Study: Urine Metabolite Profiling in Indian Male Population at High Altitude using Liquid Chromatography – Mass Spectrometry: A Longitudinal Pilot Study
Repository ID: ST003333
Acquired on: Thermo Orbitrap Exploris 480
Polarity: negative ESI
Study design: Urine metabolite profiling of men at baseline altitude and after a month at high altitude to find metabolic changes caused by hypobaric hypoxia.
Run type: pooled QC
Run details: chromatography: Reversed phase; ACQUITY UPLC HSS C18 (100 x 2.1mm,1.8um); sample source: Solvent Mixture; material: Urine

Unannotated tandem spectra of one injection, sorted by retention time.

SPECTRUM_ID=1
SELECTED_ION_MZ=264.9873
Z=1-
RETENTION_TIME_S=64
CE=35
peak_mz,abundance
96.9597,100.0

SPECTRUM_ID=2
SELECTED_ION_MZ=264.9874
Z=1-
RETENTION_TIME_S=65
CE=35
peak_mz,abundance
96.9597,100.0

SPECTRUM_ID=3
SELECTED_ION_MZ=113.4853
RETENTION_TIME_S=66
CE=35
peak_mz,abundance
68.9955,100.0

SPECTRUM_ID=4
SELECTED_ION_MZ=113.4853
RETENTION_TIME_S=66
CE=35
peak_mz,abundance
68.9955,100.0

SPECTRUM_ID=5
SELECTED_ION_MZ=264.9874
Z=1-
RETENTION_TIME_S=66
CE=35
peak_mz,abundance
96.9597,100.0
167.0204,2.4

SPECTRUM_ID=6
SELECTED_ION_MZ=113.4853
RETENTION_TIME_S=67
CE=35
peak_mz,abundance
68.9955,100.0

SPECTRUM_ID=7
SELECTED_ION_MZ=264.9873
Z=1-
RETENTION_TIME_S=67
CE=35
peak_mz,abundance
96.9597,100.0
167.0202,2.4

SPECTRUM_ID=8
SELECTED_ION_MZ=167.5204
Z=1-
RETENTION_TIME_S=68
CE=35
peak_mz,abundance
41.9985,10.0
69.0093,3.4
96.0200,8.8
123.0275,2.9
124.0149,100.0

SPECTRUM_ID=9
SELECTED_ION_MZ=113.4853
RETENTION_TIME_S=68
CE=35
peak_mz,abundance
68.9955,100.0

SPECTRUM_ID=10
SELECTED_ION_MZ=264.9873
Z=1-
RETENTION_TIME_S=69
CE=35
peak_mz,abundance
96.9597,100.0
167.0204,2.4

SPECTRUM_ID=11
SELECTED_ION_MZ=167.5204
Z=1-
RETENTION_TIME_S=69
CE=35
peak_mz,abundance
41.9985,8.8
69.0093,3.4
69.9686,2.1
81.9569,2.0
96.0200,7.0
123.0274,3.3
124.0149,100.0
124.0401,3.5

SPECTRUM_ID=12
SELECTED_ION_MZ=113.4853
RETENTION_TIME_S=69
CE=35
peak_mz,abundance
68.9955,100.0

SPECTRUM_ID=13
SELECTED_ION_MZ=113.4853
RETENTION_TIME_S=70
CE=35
peak_mz,abundance
68.9956,100.0

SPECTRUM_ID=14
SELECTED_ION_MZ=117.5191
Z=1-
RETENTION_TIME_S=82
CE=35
peak_mz,abundance
73.0293,100.0
74.0326,3.2
99.0084,9.9

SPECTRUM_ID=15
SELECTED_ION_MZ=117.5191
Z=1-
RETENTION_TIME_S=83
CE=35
peak_mz,abundance
73.0293,100.0
74.0244,2.2
74.0326,3.1
99.0084,9.6

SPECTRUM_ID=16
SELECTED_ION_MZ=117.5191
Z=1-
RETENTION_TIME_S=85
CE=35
peak_mz,abundance
73.0293,100.0
74.0245,2.4
74.0326,3.0
99.0085,7.1

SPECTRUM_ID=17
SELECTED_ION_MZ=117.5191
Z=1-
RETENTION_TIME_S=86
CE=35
peak_mz,abundance
73.0293,100.0
74.0326,2.8
99.0085,4.8

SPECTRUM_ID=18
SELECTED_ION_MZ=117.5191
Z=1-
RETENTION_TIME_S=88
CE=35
peak_mz,abundance
73.0293,100.0
74.0326,2.9

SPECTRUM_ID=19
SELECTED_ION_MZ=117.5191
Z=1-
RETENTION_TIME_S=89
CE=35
peak_mz,abundance
73.0293,100.0
74.0326,3.0

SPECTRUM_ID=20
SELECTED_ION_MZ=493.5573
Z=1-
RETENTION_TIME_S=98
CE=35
peak_mz,abundance
152.0711,6.9
232.0276,100.0
233.0310,7.7
260.0224,16.5

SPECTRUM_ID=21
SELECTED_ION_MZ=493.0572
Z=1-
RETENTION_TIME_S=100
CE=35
peak_mz,abundance
152.0712,6.9
232.0276,100.0
233.0311,8.3
260.0226,15.4

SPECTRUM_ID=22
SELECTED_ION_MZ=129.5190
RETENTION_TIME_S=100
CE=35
peak_mz,abundance
85.0292,100.0
86.0325,4.4
88.0401,2.9

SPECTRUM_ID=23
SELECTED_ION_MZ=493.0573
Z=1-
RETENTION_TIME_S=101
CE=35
peak_mz,abundance
152.0711,6.5
232.0276,100.0
233.0311,7.9
260.0224,17.6

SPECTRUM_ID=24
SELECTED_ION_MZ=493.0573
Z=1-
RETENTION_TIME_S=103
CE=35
peak_mz,abundance
152.0709,6.3
232.0276,100.0
233.0311,8.5
260.0224,17.9
261.0255,2.5

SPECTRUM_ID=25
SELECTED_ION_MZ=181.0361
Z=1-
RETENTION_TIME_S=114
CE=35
peak_mz,abundance
108.0451,17.0
138.0556,100.0
181.0360,5.1

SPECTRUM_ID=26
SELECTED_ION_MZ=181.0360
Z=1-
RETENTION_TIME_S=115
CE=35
peak_mz,abundance
108.0451,16.2
138.0556,100.0
181.0360,2.4

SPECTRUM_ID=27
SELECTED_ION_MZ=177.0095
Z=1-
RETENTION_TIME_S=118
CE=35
peak_mz,abundance
47.9674,36.0
56.0141,3.8
63.9623,3.2
75.0085,4.8
89.0244,3.1
99.0085,3.5
115.0096,11.1
116.0174,2.9
132.0451,2.8
134.0608,100.0

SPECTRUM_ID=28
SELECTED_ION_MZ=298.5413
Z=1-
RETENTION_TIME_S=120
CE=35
peak_mz,abundance
63.9622,4.3
78.9856,100.0
84.0451,2.8
162.0224,16.2
168.9992,5.2

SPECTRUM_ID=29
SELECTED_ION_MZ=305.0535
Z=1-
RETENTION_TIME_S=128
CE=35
peak_mz,abundance
137.0352,100.0
138.0389,4.1

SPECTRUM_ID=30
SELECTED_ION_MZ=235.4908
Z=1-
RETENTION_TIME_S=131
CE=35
peak_mz,abundance
79.9571,10.6
80.9650,2.5
140.0111,38.2
141.0150,2.5
153.0188,5.6
155.0345,100.0
156.0379,8.4
219.9677,7.8

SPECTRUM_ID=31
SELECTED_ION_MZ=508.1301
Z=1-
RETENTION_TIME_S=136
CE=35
peak_mz,abundance
138.0305,3.0
181.0360,100.0
182.0401,5.0

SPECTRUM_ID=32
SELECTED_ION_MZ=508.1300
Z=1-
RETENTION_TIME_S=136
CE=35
peak_mz,abundance
138.0304,2.4
181.0361,100.0
182.0403,5.2

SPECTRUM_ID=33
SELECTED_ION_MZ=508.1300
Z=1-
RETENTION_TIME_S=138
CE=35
peak_mz,abundance
138.0303,3.8
181.0360,100.0
182.0399,3.8

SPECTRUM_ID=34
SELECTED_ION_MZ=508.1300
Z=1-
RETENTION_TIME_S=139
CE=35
peak_mz,abundance
138.0305,3.6
181.0360,100.0
182.0399,5.0

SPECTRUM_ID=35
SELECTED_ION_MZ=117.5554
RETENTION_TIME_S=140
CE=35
peak_mz,abundance
59.0137,100.0
60.0170,2.2
73.0293,6.2

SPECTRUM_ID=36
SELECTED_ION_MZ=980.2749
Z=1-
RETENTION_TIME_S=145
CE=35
peak_mz,abundance
103.0038,5.1
113.0242,100.0
114.0277,3.8
117.0192,4.4
129.0191,4.2
150.0556,40.0
157.0137,3.7
175.0243,29.7
326.0868,29.9
327.0901,3.7

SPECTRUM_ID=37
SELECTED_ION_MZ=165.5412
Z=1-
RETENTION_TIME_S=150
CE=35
peak_mz,abundance
41.9985,23.9
89.0241,9.6
122.0357,100.0
150.0181,66.8

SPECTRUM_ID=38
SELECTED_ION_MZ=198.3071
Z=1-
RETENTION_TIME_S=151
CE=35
peak_mz,abundance
74.0245,3.2
82.9958,2.8
155.1070,2.0
160.8416,33.6
162.8385,100.0

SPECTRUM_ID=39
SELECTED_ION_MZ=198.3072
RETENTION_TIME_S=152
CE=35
peak_mz,abundance
74.0246,4.4
82.9958,2.6
126.9855,2.2
155.1071,2.5
160.8415,39.3
162.8385,100.0

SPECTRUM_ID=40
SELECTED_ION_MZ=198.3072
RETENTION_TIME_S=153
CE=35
peak_mz,abundance
74.0245,3.3
82.9958,2.1
155.1072,2.7
160.8415,37.9
162.8385,100.0
163.8390,2.2
168.0119,2.3

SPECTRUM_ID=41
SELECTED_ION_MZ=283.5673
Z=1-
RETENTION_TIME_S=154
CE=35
peak_mz,abundance
151.0257,100.0
152.0292,4.7

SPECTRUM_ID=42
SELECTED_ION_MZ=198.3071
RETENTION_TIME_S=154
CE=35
peak_mz,abundance
74.0244,3.5
155.1074,2.2
160.8415,34.4
162.8385,100.0

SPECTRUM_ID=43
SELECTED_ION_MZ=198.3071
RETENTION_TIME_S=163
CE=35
peak_mz,abundance
74.0245,3.8
82.9958,2.0
155.1074,2.5
160.8415,35.1
162.8385,100.0

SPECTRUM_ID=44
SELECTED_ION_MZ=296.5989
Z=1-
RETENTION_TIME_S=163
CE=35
peak_mz,abundance
164.0572,100.0
165.0610,5.5

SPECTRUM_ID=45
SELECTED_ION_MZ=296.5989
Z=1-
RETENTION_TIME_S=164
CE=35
peak_mz,abundance
164.0572,100.0
165.0610,4.9

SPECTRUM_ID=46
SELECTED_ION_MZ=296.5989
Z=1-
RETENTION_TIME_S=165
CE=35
peak_mz,abundance
164.0572,100.0
165.0611,4.9

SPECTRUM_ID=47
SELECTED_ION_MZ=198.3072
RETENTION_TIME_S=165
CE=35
peak_mz,abundance
74.0245,5.6
82.9959,2.4
155.1074,2.6
160.8416,38.2
162.8385,100.0

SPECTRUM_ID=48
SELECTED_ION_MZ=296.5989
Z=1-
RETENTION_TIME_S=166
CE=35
peak_mz,abundance
164.0572,100.0
165.0609,4.8

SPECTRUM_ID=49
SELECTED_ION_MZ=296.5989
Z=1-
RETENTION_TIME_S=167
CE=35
peak_mz,abundance
164.0572,100.0
165.0610,4.3

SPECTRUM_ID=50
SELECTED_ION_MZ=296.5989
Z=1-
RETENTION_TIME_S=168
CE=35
peak_mz,abundance
78.9856,2.1
164.0572,100.0
165.0609,5.0

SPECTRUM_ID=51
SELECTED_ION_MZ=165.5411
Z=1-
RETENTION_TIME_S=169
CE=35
peak_mz,abundance
108.0200,100.0
124.0402,35.6
126.0305,17.5

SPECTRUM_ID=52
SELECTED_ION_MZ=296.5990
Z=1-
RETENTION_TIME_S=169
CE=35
peak_mz,abundance
78.9857,3.3
79.9570,2.3
164.0573,100.0
165.0611,3.9

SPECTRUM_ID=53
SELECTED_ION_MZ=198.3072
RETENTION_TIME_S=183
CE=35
peak_mz,abundance
74.0244,5.7
131.0345,4.2
136.0764,3.9
160.8416,36.6
162.8385,100.0

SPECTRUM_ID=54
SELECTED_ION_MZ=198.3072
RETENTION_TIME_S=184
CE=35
peak_mz,abundance
74.0244,6.0
131.0345,4.5
136.0763,4.1
160.8415,37.2
162.8385,100.0
163.8390,2.5

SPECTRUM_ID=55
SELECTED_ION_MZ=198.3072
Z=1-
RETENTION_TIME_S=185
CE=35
peak_mz,abundance
74.0245,2.6
131.0344,3.3
136.0763,2.8
155.1072,2.2
160.8415,37.5
162.8385,100.0

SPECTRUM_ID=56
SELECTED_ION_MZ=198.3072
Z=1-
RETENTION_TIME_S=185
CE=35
peak_mz,abundance
74.0245,3.5
131.0344,2.7
160.8415,37.4
162.8386,100.0

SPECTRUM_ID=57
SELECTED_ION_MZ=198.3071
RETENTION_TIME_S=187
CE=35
peak_mz,abundance
74.0245,3.2
131.0343,2.3
136.0763,2.6
160.8416,33.8
162.8385,100.0

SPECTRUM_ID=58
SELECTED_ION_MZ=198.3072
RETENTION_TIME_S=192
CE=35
peak_mz,abundance
74.0245,4.0
136.0763,6.7
155.1073,2.7
160.8415,36.0
162.8385,100.0

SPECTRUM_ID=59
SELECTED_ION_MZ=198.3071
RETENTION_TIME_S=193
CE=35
peak_mz,abundance
74.0245,3.0
136.0761,7.2
155.1073,2.3
160.8415,37.6
162.8385,100.0

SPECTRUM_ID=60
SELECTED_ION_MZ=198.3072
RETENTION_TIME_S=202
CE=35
peak_mz,abundance
74.0244,2.9
160.8415,38.5
162.8385,100.0
163.8390,2.4

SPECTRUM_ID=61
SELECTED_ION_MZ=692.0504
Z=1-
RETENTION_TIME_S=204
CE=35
peak_mz,abundance
150.0553,7.5
226.3783,2.4
226.3946,7.5
230.0119,100.0
231.0154,6.8

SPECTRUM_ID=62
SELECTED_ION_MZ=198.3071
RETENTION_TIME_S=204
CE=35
peak_mz,abundance
74.0245,2.4
160.8415,37.5
162.8385,100.0

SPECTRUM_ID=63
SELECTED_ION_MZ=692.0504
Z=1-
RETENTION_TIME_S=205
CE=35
peak_mz,abundance
150.0554,5.9
226.3836,7.7
226.3999,2.8
230.0119,100.0
231.0154,7.3

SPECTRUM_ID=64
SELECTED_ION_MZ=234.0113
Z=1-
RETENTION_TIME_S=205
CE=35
peak_mz,abundance
79.9570,12.6
96.9597,5.1
138.0319,4.7
150.0555,5.2
151.0589,48.6
153.0188,47.1
153.0552,100.0
154.0586,8.3
203.0010,5.7
234.0144,3.7

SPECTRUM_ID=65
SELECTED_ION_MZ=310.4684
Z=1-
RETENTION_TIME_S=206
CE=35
peak_mz,abundance
79.0810,2.5
150.0556,83.5
151.0591,6.1
159.2085,2.5
160.8415,2.2
163.9992,2.3
230.0120,100.0
231.0154,10.4

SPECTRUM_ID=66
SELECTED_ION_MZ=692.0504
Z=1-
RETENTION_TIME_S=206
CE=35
peak_mz,abundance
150.0555,7.6
226.3890,8.9
230.0120,100.0
231.0153,7.2

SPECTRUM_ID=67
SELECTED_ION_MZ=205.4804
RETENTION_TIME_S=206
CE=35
peak_mz,abundance
69.0344,2.1
79.9571,10.9
113.0241,3.3
123.0083,9.4
125.0240,100.0
126.0273,5.6

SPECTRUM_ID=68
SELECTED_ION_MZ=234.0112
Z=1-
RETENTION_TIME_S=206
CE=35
peak_mz,abundance
79.9571,13.9
96.9596,5.9
138.0319,4.6
150.0556,5.4
151.0589,46.1
153.0189,49.5
153.0552,100.0
154.0587,8.9
203.0011,6.9
234.0134,3.5

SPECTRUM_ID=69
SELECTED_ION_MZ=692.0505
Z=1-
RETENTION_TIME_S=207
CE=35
peak_mz,abundance
150.0554,7.5
230.0120,100.0
231.0154,7.5

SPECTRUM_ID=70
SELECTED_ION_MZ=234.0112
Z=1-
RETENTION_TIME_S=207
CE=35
peak_mz,abundance
79.9571,14.2
96.9597,6.9
138.0317,5.4
150.0555,6.1
151.0589,46.2
153.0188,55.4
153.0552,100.0
154.0223,4.8
154.0586,9.0
203.0012,4.4

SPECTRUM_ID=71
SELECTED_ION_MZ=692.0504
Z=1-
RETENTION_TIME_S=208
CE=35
peak_mz,abundance
150.0555,6.7
230.0119,100.0
231.0154,8.1

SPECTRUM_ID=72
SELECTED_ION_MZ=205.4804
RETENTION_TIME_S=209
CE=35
peak_mz,abundance
79.9571,10.3
113.0239,2.2
123.0084,8.9
125.0240,100.0
126.0273,6.8

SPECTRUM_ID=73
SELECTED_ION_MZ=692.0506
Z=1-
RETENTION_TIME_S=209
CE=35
peak_mz,abundance
150.0555,6.2
226.3819,5.7
226.3985,3.6
230.0120,100.0
231.0155,6.4

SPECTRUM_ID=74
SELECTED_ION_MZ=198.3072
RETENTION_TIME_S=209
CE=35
peak_mz,abundance
74.0244,2.6
160.8416,36.5
162.8385,100.0
163.8388,2.3

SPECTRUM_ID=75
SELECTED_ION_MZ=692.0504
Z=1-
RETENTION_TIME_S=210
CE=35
peak_mz,abundance
150.0554,7.1
226.3931,9.3
230.0119,100.0
231.0152,7.1

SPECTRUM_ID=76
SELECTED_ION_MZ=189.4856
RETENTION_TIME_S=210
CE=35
peak_mz,abundance
79.9570,10.2
109.0291,100.0
110.0324,5.2

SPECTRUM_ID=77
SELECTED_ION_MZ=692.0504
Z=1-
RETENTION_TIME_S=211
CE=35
peak_mz,abundance
150.0553,6.6
230.0119,100.0
231.0153,6.6

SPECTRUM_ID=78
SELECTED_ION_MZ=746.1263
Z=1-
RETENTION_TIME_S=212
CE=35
peak_mz,abundance
150.0554,7.6
230.0119,100.0
231.0153,6.7

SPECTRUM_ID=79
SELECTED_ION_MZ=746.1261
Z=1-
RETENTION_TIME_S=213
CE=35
peak_mz,abundance
150.0554,7.3
230.0119,100.0
231.0152,7.0

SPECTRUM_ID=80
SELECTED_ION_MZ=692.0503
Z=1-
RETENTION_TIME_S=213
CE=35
peak_mz,abundance
150.0555,7.4
230.0119,100.0
231.0154,7.4

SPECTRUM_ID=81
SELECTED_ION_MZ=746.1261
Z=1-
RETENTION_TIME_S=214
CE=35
peak_mz,abundance
150.0554,6.7
230.0118,100.0
231.0153,6.5

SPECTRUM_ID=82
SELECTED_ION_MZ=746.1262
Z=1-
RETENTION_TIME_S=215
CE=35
peak_mz,abundance
150.0554,6.1
230.0118,100.0
231.0154,7.0

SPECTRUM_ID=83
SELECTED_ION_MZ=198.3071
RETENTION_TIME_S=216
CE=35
peak_mz,abundance
74.0244,2.8
155.1069,2.2
160.8415,37.5
162.8384,100.0
163.8389,2.5

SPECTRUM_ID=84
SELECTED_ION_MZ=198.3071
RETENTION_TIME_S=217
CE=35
peak_mz,abundance
74.0246,2.4
137.0968,2.1
155.1072,2.5
160.8415,39.6
162.8385,100.0

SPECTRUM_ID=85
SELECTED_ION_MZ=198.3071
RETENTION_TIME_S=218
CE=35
peak_mz,abundance
119.0246,2.9
155.1075,2.2
160.8414,39.5
162.8385,100.0

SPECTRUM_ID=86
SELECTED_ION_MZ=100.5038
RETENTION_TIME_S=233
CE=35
peak_mz,abundance
53.9673,19.0
56.0142,30.4
72.9929,100.0
94.9906,21.5

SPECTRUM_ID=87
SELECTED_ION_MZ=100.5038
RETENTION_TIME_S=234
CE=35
peak_mz,abundance
45.9157,78.1
46.1153,100.0
56.0141,88.9
56.5666,85.7

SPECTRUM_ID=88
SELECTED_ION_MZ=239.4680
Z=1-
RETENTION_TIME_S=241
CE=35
peak_mz,abundance
80.9649,70.1
86.9907,9.7
87.0084,4.8
96.9597,15.8
103.0219,4.9
125.0240,7.9
131.0168,29.6
156.9959,5.3
159.0115,100.0
160.0151,7.2

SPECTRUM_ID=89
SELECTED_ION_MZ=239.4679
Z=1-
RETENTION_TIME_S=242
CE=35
peak_mz,abundance
80.9649,70.0
86.9907,8.9
87.0085,4.7
96.9597,17.6
103.0218,6.4
125.0240,8.1
131.0168,31.0
156.9960,5.0
159.0116,100.0
160.0150,7.9

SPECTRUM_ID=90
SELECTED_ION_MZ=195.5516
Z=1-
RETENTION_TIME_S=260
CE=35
peak_mz,abundance
52.0149,2.2
99.1151,2.6
110.0357,3.1
125.9027,2.3
137.0229,2.3
138.0307,2.3
140.0714,2.2
160.8415,22.8
180.0282,100.0
181.0323,2.9

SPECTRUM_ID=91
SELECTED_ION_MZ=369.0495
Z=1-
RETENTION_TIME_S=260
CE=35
peak_mz,abundance
79.9570,2.2
93.0342,13.0
172.9907,100.0
173.9942,5.6

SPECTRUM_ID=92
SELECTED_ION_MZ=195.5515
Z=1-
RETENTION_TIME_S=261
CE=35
peak_mz,abundance
47.0646,2.9
61.0316,3.4
96.9101,3.1
138.0297,4.2
151.0592,3.0
151.0757,5.4
154.1064,2.7
159.1798,3.0
160.8415,99.8
180.0282,100.0

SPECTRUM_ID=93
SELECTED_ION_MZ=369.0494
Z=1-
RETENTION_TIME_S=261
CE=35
peak_mz,abundance
79.9569,2.6
93.0342,11.8
172.9907,100.0
173.9942,6.6

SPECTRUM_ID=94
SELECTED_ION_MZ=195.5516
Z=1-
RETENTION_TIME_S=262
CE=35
peak_mz,abundance
151.0592,2.5
158.8461,2.8
160.8415,100.0
180.0282,22.7

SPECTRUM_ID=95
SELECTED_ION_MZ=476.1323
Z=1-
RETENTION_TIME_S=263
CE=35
peak_mz,abundance
79.9570,2.1
93.0341,7.5
172.9907,100.0
173.9944,5.1

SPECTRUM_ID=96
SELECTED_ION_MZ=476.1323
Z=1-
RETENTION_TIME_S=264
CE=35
peak_mz,abundance
93.0342,8.3
172.9907,100.0
173.9943,5.4

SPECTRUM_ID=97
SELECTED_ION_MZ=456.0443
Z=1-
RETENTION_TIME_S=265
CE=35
peak_mz,abundance
79.9570,2.4
93.0342,14.6
172.9907,100.0
173.9943,5.3

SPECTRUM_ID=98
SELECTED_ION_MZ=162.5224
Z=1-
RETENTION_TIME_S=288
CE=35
peak_mz,abundance
78.0278,15.5
84.0452,100.0
96.0121,15.8
118.9921,18.6

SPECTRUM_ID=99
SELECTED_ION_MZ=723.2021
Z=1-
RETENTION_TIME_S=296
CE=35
peak_mz,abundance
100.0038,2.4
113.0243,2.7
118.0507,3.6
144.0299,2.9
177.0188,2.6
182.0273,100.0
183.0310,7.3

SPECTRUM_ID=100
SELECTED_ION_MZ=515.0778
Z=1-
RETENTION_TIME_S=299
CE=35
peak_mz,abundance
79.9570,10.7
108.0216,4.5
113.0242,3.9
123.0447,22.6
144.0450,4.4
188.0349,3.3
203.0011,100.0
204.0042,6.8
212.0022,2.4

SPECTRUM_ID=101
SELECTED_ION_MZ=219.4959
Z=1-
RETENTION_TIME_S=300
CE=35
peak_mz,abundance
79.9570,17.8
80.9648,3.5
124.0162,12.0
139.0396,100.0
140.0430,7.0

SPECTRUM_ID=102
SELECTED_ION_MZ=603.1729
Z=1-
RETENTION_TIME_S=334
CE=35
peak_mz,abundance
79.9570,2.2
123.0447,14.0
203.0012,100.0
204.0046,5.4

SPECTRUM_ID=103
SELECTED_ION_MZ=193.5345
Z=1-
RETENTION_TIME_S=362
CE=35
peak_mz,abundance
59.0136,4.5
72.9928,2.5
85.0292,2.4
93.0342,31.2
113.0240,4.0
150.0555,100.0

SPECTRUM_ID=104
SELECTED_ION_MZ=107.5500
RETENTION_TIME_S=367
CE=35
peak_mz,abundance
48.6561,75.7
48.7451,71.9
51.7730,73.6
67.7196,77.7
69.4759,77.5
70.9776,84.6
74.1701,100.0
79.5829,73.1
94.4885,82.0
103.1275,89.5

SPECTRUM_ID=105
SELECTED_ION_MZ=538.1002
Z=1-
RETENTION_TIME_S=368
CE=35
peak_mz,abundance
79.9571,4.4
107.0499,9.8
187.0064,100.0
188.0098,7.0

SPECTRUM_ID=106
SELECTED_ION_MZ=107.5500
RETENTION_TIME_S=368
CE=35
peak_mz,abundance
57.0151,97.9
63.9314,88.3
102.9222,100.0

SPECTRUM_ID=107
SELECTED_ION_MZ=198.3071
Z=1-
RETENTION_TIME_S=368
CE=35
peak_mz,abundance
137.0970,2.3
160.8415,35.6
162.8385,100.0

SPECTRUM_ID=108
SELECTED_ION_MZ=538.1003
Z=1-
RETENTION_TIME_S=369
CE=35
peak_mz,abundance
79.9570,4.0
107.0498,10.5
187.0063,100.0
188.0097,6.3

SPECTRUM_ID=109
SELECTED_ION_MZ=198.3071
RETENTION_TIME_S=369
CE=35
peak_mz,abundance
137.0967,2.4
155.1073,2.7
160.8415,34.2
162.8385,100.0

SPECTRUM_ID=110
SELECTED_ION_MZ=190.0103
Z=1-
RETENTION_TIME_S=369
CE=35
peak_mz,abundance
79.9570,3.1
81.9528,26.2
81.9613,3.3
82.9606,7.4
107.0498,100.0
108.0531,8.1
109.0569,2.4

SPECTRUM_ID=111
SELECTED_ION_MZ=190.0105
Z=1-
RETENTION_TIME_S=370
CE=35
peak_mz,abundance
79.9571,2.6
81.9529,29.4
81.9611,3.8
82.9607,8.3
107.0499,100.0
108.0532,6.9
109.0538,2.7

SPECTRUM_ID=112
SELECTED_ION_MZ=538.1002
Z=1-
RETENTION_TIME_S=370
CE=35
peak_mz,abundance
79.9570,4.7
107.0498,10.6
113.0241,2.5
187.0063,100.0
188.0098,8.0

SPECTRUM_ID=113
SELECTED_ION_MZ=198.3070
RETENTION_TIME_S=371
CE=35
peak_mz,abundance
137.0968,3.1
155.1074,7.2
160.8415,33.3
162.8385,100.0
181.0864,2.1

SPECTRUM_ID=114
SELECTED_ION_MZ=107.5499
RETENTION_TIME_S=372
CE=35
peak_mz,abundance
49.6498,84.8
56.1308,100.0
63.1125,85.0
63.9480,87.8
70.8643,81.5
71.5595,91.7
78.9704,88.1
88.7554,87.1

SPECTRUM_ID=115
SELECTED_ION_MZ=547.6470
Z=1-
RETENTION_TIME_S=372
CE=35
peak_mz,abundance
79.9570,4.4
107.0498,11.9
187.0062,100.0
188.0096,6.5

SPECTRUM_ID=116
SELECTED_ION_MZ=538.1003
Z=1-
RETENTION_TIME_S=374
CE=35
peak_mz,abundance
79.9570,5.7
107.0498,12.9
187.0062,100.0
188.0097,6.2

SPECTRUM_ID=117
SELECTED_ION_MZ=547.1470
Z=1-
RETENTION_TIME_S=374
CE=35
peak_mz,abundance
79.9571,4.2
107.0498,10.6
187.0063,100.0
188.0099,6.5

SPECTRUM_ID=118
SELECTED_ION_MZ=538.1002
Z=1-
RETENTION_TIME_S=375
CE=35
peak_mz,abundance
79.9570,5.3
80.9648,2.0
107.0498,12.2
187.0062,100.0
188.0098,5.4
